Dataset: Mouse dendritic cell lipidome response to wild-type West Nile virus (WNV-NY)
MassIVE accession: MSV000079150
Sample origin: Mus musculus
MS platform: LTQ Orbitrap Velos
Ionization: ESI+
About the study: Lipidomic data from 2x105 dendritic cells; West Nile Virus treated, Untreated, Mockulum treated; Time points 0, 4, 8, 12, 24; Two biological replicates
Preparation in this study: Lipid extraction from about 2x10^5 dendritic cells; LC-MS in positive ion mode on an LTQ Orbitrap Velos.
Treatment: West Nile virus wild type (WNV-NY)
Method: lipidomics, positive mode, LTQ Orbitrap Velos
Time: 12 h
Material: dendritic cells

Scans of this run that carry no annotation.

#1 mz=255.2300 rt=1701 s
mz,intensity
143.016,5
157.089,6
171.170,7
185.113,7
191.163,9
201.113,11
209.107,18
219.165,26
227.208,5
237.172,100

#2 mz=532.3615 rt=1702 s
mz,intensity
319.112,2
375.176,99
431.238,100
487.302,43
532.358,8

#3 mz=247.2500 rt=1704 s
mz,intensity
93.071,21
95.087,23
107.087,27
109.102,17
121.102,52
135.118,70
149.134,51
163.150,32
177.166,23
247.246,100

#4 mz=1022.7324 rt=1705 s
mz,intensity
283.224,83
327.329,5
415.299,7
485.388,2
529.395,2
723.482,6
917.679,3
961.651,2
1004.974,10
1005.733,100

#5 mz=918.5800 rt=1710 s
mz,intensity
256.717,2
280.221,3
562.364,2
581.228,8
637.280,100
638.289,33
639.332,37
883.491,8
901.652,14

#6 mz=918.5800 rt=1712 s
mz,intensity
283.246,5
311.331,7
581.313,5
637.328,100
638.409,47
639.348,42
839.534,3
883.639,7
900.438,10
901.682,12

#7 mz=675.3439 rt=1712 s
mz,intensity
451.091,2
507.154,26
563.217,100
619.280,11

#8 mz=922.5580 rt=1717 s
mz,intensity
283.356,16
581.311,21
590.570,19
643.393,100
696.410,16
704.635,20
744.259,21
844.978,20
887.683,18
904.947,63

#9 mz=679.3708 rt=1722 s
mz,intensity
308.199,26
319.295,51
337.393,28
461.292,91
505.485,34
621.819,45
633.558,26
634.485,52
661.489,100
662.239,45

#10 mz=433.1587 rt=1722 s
mz,intensity
98.985,5
117.011,5
147.022,2
147.118,9
223.054,2
245.000,21
279.117,2
321.032,12
377.095,20
433.159,100

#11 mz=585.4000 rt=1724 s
mz,intensity
133.087,2
163.113,4
164.117,4
219.177,82
220.180,100
221.183,36
311.297,4

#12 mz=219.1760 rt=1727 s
mz,intensity
121.146,62
122.082,9
135.068,100
141.031,46
149.078,94
159.116,12
163.170,44
191.192,23
201.179,52
203.095,87

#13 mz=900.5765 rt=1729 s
mz,intensity
509.254,25
565.344,24
601.542,16
603.632,11
621.385,100
682.413,25
702.481,7
844.582,28
882.698,10
884.325,7

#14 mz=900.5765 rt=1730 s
mz,intensity
311.379,10
509.411,17
565.400,21
621.401,100
682.558,15
706.940,13
844.587,30
868.360,10
882.694,16
883.790,32

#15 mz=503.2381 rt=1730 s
mz,intensity
117.011,6
147.022,11
165.033,5
321.032,48
347.085,3
377.095,100
403.147,2
433.159,13
447.173,9
503.237,54

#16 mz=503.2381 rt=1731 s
mz,intensity
377.081,100
378.045,2
433.111,97
433.717,4
447.131,27

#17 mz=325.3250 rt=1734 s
mz,intensity
95.106,11
135.136,9
179.209,15
193.191,14
217.161,38
235.218,82
253.185,100
280.343,34
289.237,44
307.202,72

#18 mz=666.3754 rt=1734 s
mz,intensity
215.145,7
223.054,19
271.208,11
279.117,22
335.180,9
433.158,26
453.127,22
509.190,54
565.254,8
621.316,100

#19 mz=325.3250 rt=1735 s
mz,intensity
97.020,14
109.091,13
151.148,13
195.228,11
217.184,65
235.175,96
253.149,92
280.082,37
289.361,26
307.250,100

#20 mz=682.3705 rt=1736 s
mz,intensity
206.059,3
283.150,3
312.177,5
371.202,5
393.087,3
430.239,4
458.189,7
525.187,12
581.249,100
637.312,63

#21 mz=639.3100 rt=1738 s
mz,intensity
331.134,12
387.198,9
394.095,7
395.096,7
433.158,16
526.189,12
527.192,26
582.252,21
583.255,100
639.318,21

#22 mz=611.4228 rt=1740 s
mz,intensity
149.047,2
355.074,5
356.074,5
443.181,13
499.245,100
555.307,19

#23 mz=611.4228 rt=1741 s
mz,intensity
355.015,7
356.103,7
482.272,3
499.226,12
538.352,2
555.309,100
593.528,2

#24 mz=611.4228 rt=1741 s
mz,intensity
355.237,5
356.083,6
499.344,13
538.301,4
555.313,100
593.637,3
594.494,2

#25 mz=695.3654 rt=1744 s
mz,intensity
233.268,20
291.254,15
311.260,100
349.324,16
387.183,15
503.532,15
639.254,15
677.956,51
683.860,58
686.582,69

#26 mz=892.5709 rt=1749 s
mz,intensity
133.087,7
256.266,14
283.266,27
284.269,22
285.273,8
393.090,6
469.111,4
525.185,16
581.249,100
637.312,46

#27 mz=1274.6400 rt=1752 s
mz,intensity
393.207,2
468.980,6
470.106,2
525.085,21
526.131,9
581.266,45
582.238,52
637.268,100
638.256,86
639.064,3

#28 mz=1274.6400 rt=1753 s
mz,intensity
469.127,4
470.091,5
525.259,20
526.214,12
581.238,39
582.305,41
637.300,100
638.290,99
639.277,2
640.523,3

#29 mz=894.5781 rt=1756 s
mz,intensity
256.206,3
582.255,4
583.279,3
637.288,18
638.327,87
639.306,100
640.197,3
877.522,4

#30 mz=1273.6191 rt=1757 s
mz,intensity
525.191,16
581.255,41
581.865,2
637.326,100
637.958,3
